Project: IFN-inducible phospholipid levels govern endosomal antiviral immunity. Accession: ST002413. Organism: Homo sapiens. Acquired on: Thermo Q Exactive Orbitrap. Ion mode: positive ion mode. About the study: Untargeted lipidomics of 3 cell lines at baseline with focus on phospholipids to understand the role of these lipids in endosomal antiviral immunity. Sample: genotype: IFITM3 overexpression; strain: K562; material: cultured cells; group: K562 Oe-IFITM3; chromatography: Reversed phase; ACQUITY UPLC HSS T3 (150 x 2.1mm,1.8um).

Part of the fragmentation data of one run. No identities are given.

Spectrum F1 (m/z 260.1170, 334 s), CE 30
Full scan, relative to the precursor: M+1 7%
+ [up to 5%]: 135.9564 177.9803 194.9928
++ [5 to 25%]: 158.9729 134.9966 158.0132 132.1383 160.0452 140.0017 175.9852 176.0231 177.0431 258.2817 104.9928 153.9670
+++ [25 to 60%]: 116.9861 176.9830
++++ [over 60%]: 98.9758

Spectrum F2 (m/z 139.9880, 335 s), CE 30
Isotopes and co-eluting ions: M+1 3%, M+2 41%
+ [up to 5%]: 86.0971 124.1123 138.1275 59.0694 55.0551 116.9723 82.0658 113.0963 67.0550 98.0969 73.0849 83.0861
++ [5 to 25%]: 56.0504 70.0659 57.0708
+++ [25 to 60%]: 72.0815 84.0814
++++ [over 60%]: 58.0660

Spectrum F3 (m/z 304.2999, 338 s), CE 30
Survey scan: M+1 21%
++ [5 to 25%]: 128.9541 96.1273 244.9009
+++ [25 to 60%]: 302.3050 240.2313 212.2389 91.0550
++++ [over 60%]: 304.2984

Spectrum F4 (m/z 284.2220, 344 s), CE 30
+++ [25 to 60%]: 59.0611 102.1234 97.0517 197.9052 57.0709
++++ [over 60%]: 104.9924 128.9535 120.9666

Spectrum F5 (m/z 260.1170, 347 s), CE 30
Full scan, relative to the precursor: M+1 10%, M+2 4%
++ [5 to 25%]: 158.0123 132.1385 158.9717 177.0433 134.9965 140.0018 160.0454 104.9929 176.0229 114.9830 177.9803 175.9849 258.2793 117.0224 146.1538
+++ [25 to 60%]: 116.9862 176.9832
++++ [over 60%]: 98.9759

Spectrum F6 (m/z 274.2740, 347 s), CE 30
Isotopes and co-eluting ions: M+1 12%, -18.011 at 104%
++ [5 to 25%]: 124.0445
+++ [25 to 60%]: 146.1538 92.0746 92.0801 132.1383
++++ [over 60%]: 274.2721

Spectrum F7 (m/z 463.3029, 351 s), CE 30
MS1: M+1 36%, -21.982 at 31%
++ [5 to 25%]: 342.3906 177.1615 104.1074 220.0017 120.0803 59.9986
+++ [25 to 60%]: 136.9399 92.0753 92.0803
++++ [over 60%]: 463.3044 59.0612

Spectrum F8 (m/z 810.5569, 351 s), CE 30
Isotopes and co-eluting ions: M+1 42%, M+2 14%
+++ [25 to 60%]: 409.3303 750.1963 721.7016 148.1296 88.1015
++++ [over 60%]: 89.0604

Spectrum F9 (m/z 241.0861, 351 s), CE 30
+ [up to 5%]: 177.0426 89.0601 95.0862
++ [5 to 25%]: 176.9828 158.0124 140.0017 158.9724 134.9966 160.0457 175.9853 114.9832 102.1281 177.9807 103.0762 59.0500 142.0348
+++ [25 to 60%]: 116.9861
++++ [over 60%]: 98.9758

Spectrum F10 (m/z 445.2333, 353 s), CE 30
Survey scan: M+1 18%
++ [5 to 25%]: 134.3481 231.7559 181.6109 56.3483 51.9827 55.7644 50.4385
++++ [over 60%]: 59.0613

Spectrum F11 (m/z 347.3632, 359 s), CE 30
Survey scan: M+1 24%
++ [5 to 25%]: 334.2834 214.2100 160.9890 139.1842
+++ [25 to 60%]: 92.0793
++++ [over 60%]: 118.1229 230.2478

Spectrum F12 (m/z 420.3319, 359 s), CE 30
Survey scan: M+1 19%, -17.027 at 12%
++ [5 to 25%]: 92.0774 326.2548 358.1652 74.0804 246.0605 64.0176
+++ [25 to 60%]: 59.0612
++++ [over 60%]: 171.1377

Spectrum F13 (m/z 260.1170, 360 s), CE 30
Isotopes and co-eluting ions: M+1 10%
+ [up to 5%]: 135.9566 195.9895 258.2794
++ [5 to 25%]: 158.9725 158.0121 134.9967 176.0224 140.0018 160.0457 132.1383 177.0434 175.9850 114.9830 104.9926 92.0763
+++ [25 to 60%]: 116.9862 176.9832
++++ [over 60%]: 98.9758

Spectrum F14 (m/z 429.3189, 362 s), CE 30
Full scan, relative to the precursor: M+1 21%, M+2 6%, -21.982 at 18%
++ [5 to 25%]: 248.0452 99.5880 59.1404 116.4474 70.7593
+++ [25 to 60%]: 97.6824
++++ [over 60%]: 59.0612 429.3174

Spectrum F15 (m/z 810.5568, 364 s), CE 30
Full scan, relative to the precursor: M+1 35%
+++ [25 to 60%]: 107.9672
++++ [over 60%]: 89.0603 585.2767 84.1007 255.7622 319.1448

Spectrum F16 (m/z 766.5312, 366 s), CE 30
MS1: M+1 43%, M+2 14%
+++ [25 to 60%]: 124.8565 357.8565 233.7421 296.9821 421.2343 133.0863
++++ [over 60%]: 89.0604

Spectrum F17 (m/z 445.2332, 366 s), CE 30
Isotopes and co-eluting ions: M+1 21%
++ [5 to 25%]: 338.8525 163.9299 338.6582 276.0765 153.1976 162.9700 58.8963
++++ [over 60%]: 59.0613

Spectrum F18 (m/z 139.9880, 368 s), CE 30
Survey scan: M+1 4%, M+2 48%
+ [up to 5%]: 86.0970 124.1120 59.0694 138.1280 67.0551 55.0551 116.9723 82.0657 113.0961 100.1126 98.0968 101.0965
++ [5 to 25%]: 56.0504 70.0659 57.0708
+++ [25 to 60%]: 72.0816 84.0814
++++ [over 60%]: 58.0660

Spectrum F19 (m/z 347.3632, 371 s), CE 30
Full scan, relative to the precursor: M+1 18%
++ [5 to 25%]: 230.2703 315.8472 128.9525 82.9961
+++ [25 to 60%]: 230.2479 104.9928
++++ [over 60%]: 118.1230

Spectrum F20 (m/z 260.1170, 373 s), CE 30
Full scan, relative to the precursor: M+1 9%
+ [up to 5%]: 258.2792 117.0229
++ [5 to 25%]: 158.0128 132.1385 158.9723 177.0429 175.9857 134.9962 114.9830 176.0232 140.0019 160.0449 194.9935 135.9563 153.9671
+++ [25 to 60%]: 116.9863 176.9829
++++ [over 60%]: 98.9759

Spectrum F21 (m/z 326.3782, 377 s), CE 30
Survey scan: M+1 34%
++ [5 to 25%]: 268.2637 59.0611 129.8529 167.9045 206.8746 98.9850 67.0547 53.9982
++++ [over 60%]: 326.3779

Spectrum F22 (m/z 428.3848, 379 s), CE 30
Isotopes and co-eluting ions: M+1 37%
++ [5 to 25%]: 92.0758 115.6602 110.3962 53.3034 96.3544 56.7013
++++ [over 60%]: 59.0612

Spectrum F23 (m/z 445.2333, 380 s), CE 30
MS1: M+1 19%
++ [5 to 25%]: 393.3220 68.5126 147.0933 180.7252 72.5911
++++ [over 60%]: 59.0613

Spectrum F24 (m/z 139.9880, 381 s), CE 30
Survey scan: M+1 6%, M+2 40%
+ [up to 5%]: 86.0971 59.0694 124.1121 138.1278 55.0553 116.9721 82.0659 67.0551 98.0972 83.0862 73.0847 113.0965
++ [5 to 25%]: 84.0814 56.0504 57.0708 70.0659
+++ [25 to 60%]: 72.0815
++++ [over 60%]: 58.0660

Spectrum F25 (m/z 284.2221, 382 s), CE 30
+++ [25 to 60%]: 109.1012 128.9540 120.9662 89.0603 83.0862 128.1672 122.1421 151.8829 59.0610 92.0766 57.0707
++++ [over 60%]: 104.9927 97.1014 95.0860

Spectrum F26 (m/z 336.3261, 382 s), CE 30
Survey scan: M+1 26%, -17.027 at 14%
+++ [25 to 60%]: 128.9533 81.0703 92.8820 91.9886
++++ [over 60%]: 89.0602

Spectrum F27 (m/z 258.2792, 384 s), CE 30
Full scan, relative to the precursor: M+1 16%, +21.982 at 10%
++ [5 to 25%]: 158.0123 158.9724 177.0431 134.9966 140.0017 176.0229 258.2794 117.0227 114.9827 194.9931 175.9850 157.9744 159.0326 256.2632 135.9565
+++ [25 to 60%]: 116.9862 176.9828
++++ [over 60%]: 98.9758

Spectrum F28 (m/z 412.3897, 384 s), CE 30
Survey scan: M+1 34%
++ [5 to 25%]: 71.0863 364.9320 92.0747 171.9542 386.0586 128.9534 162.1365 167.1575 104.1088
++++ [over 60%]: 59.0613

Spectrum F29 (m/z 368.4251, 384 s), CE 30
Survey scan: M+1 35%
++ [5 to 25%]: 285.0087 73.0476 268.2642 111.0442 71.0864 299.0614 104.9924 53.9335
++++ [over 60%]: 368.4247

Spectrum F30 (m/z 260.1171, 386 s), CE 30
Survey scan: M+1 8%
+ [up to 5%]: 92.0755 153.9668
++ [5 to 25%]: 132.1384 158.9726 134.9967 160.0453 158.0124 258.2790 177.0431 176.0232 140.0019 175.9855 114.9831 177.9815 104.9928
+++ [25 to 60%]: 116.9861 176.9830
++++ [over 60%]: 98.9759

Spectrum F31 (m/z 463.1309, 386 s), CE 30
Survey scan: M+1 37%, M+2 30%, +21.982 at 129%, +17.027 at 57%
++ [5 to 25%]: 71.0510
+++ [25 to 60%]: 223.0626 299.0615 225.0435 92.0773 285.1522 155.1359 89.0174 223.2590 151.9711
++++ [over 60%]: 59.0612 136.9399 171.1376

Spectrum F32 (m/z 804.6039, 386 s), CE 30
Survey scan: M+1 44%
+++ [25 to 60%]: 92.0772 300.8956 653.2217 196.0911 71.0863 57.0707
++++ [over 60%]: 89.0603

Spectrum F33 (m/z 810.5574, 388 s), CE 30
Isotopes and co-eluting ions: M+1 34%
+++ [25 to 60%]: 160.9090 302.8997 432.5204 744.8597 105.8879
++++ [over 60%]: 89.0603 133.0860

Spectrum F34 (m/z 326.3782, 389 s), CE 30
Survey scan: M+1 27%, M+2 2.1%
+ [up to 5%]: 177.8204 77.0220
++ [5 to 25%]: 59.0613 98.9849 92.0759 128.9538 106.1152
++++ [over 60%]: 326.3781

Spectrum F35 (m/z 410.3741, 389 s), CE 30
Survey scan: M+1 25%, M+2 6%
+ [up to 5%]: 74.1036
++ [5 to 25%]: 92.0802 92.0751 329.8274 70.0866
++++ [over 60%]: 59.0612

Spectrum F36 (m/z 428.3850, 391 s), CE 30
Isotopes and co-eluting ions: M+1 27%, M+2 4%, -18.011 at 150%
++ [5 to 25%]: 92.0758 307.9422 336.3801 138.9556 87.9793
++++ [over 60%]: 59.0613

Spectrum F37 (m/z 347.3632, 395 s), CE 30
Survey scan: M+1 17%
++ [5 to 25%]: 144.8802 94.8940 181.0346
+++ [25 to 60%]: 230.2478 104.9928 279.2421
++++ [over 60%]: 118.1229

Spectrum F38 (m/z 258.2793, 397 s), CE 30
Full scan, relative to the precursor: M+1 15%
+ [up to 5%]: 135.9564 92.0752
++ [5 to 25%]: 258.2798 158.9726 158.0121 134.9963 176.0235 177.0429 140.0018 58.0661 256.2630 175.9855 114.9827 117.0227 194.9931
+++ [25 to 60%]: 116.9862 176.9826
++++ [over 60%]: 98.9758

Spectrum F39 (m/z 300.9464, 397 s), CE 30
++ [5 to 25%]: 89.9927 70.0422
+++ [25 to 60%]: 92.0781 241.2355
++++ [over 60%]: 240.2320 136.9402

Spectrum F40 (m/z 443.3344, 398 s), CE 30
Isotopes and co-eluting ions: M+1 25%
++ [5 to 25%]: 92.0766 341.9373 110.9133 71.9882 121.0636
++++ [over 60%]: 59.0612 443.3340

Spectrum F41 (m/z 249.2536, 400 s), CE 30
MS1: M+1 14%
+ [up to 5%]: 90.0919 119.1263 72.0815 86.0971 76.0763
++ [5 to 25%]: 133.1418
+++ [25 to 60%]: 118.1229
++++ [over 60%]: 132.1383

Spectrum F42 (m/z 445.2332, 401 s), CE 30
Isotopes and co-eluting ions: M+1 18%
++ [5 to 25%]: 443.3336 297.2936 69.8848
++++ [over 60%]: 59.0612

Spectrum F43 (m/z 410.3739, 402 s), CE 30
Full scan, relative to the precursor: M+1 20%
++ [5 to 25%]: 404.4551 92.0758 128.9528 197.9625 56.9597
++++ [over 60%]: 59.0613

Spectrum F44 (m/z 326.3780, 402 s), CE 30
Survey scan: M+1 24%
++ [5 to 25%]: 92.0781 59.0612 209.0965 295.1830 261.2971 159.1666 59.9842
+++ [25 to 60%]: 268.2631
++++ [over 60%]: 326.3777

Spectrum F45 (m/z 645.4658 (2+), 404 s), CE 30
+++ [25 to 60%]: 177.1117 755.1530 903.2191 391.5544 984.0461 738.1485 1244.6643 626.0912 149.7193 875.7607 727.6046 628.2944
++++ [over 60%]: 133.0860 92.0759

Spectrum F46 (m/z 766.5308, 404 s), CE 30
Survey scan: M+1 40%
+++ [25 to 60%]: 123.1262 92.0768 485.9084 222.1981 309.8930 57.0705
++++ [over 60%]: 89.0604

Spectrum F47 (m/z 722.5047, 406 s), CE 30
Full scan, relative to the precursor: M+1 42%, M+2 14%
+++ [25 to 60%]: 232.7724 384.4085 228.9206 248.7223 192.9566 114.0661 65.0138 91.0167
++++ [over 60%]: 89.0603 133.0859 92.0770

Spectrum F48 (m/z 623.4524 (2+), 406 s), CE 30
+++ [25 to 60%]: 1118.6625 565.9697 450.4907 225.3815 103.6789
++++ [over 60%]: 89.0603 133.0860

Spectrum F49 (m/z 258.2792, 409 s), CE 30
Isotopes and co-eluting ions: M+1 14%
+ [up to 5%]: 177.0187 153.9668
++ [5 to 25%]: 158.0121 134.9964 58.0659 158.9720 177.0434 176.0235 140.0017 194.9934 175.9846 114.9828 159.0330 256.2632
+++ [25 to 60%]: 116.9862 176.9830 258.2786
++++ [over 60%]: 98.9759

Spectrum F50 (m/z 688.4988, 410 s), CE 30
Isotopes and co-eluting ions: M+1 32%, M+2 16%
+++ [25 to 60%]: 397.2255 128.1313 51.0375 132.9733 75.9218 69.0893 52.9951
++++ [over 60%]: 227.1280 189.1119 125.0962

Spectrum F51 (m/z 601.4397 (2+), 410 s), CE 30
+++ [25 to 60%]: 357.8485 89.8746 125.6446 444.3483 180.0803 212.1967 140.0698 84.6710 130.0220 155.3015
++++ [over 60%]: 89.0604 133.0858

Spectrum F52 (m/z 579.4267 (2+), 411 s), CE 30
++ [5 to 25%]: 376.3825 141.4924 226.1078 107.3478 304.0046 241.0893
+++ [25 to 60%]: 133.0856 136.9400 201.1766 593.2924 812.7877 362.3336 172.8211
++++ [over 60%]: 89.0602

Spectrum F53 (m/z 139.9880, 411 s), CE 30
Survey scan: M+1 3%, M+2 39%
+ [up to 5%]: 86.0970 55.0551 124.1122 59.0693 138.1278 67.0551 116.9723 82.0659 113.0965 100.1125 73.0847 83.0862
++ [5 to 25%]: 84.0814 56.0504 70.0659 57.0708
+++ [25 to 60%]: 72.0815
++++ [over 60%]: 58.0660

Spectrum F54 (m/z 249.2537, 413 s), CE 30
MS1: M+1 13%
+ [up to 5%]: 90.0918 119.1262 86.0970 72.0815 76.0763
++ [5 to 25%]: 133.1419
+++ [25 to 60%]: 118.1229
++++ [over 60%]: 132.1383

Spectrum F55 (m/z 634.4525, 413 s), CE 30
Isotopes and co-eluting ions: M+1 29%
+++ [25 to 60%]: 85.1018 133.0865 92.0789 71.0864 184.0737 377.7195 243.2383 349.3057
++++ [over 60%]: 89.0604

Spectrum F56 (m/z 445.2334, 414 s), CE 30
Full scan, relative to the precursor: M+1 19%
++ [5 to 25%]: 120.0838 104.9929 92.0789 105.8709 85.1169
++++ [over 60%]: 59.0612

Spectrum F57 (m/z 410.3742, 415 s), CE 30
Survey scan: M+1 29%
++ [5 to 25%]: 92.0789 304.0908 331.2165 401.8124 128.9534 151.1695 108.8971
++++ [over 60%]: 59.0612

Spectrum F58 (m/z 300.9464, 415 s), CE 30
++ [5 to 25%]: 59.0614 213.9301 62.9824 89.0875
+++ [25 to 60%]: 136.9397 80.9486
++++ [over 60%]: 240.2327

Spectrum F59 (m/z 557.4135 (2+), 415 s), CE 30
++ [5 to 25%]: 695.1266 80.0665 83.5220
+++ [25 to 60%]: 1068.8450 220.6901 580.6004
++++ [over 60%]: 89.0603 133.0862

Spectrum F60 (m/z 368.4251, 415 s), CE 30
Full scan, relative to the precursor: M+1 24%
++ [5 to 25%]: 111.0361 212.2676 106.9625
+++ [25 to 60%]: 129.0549 111.0441
++++ [over 60%]: 368.4232
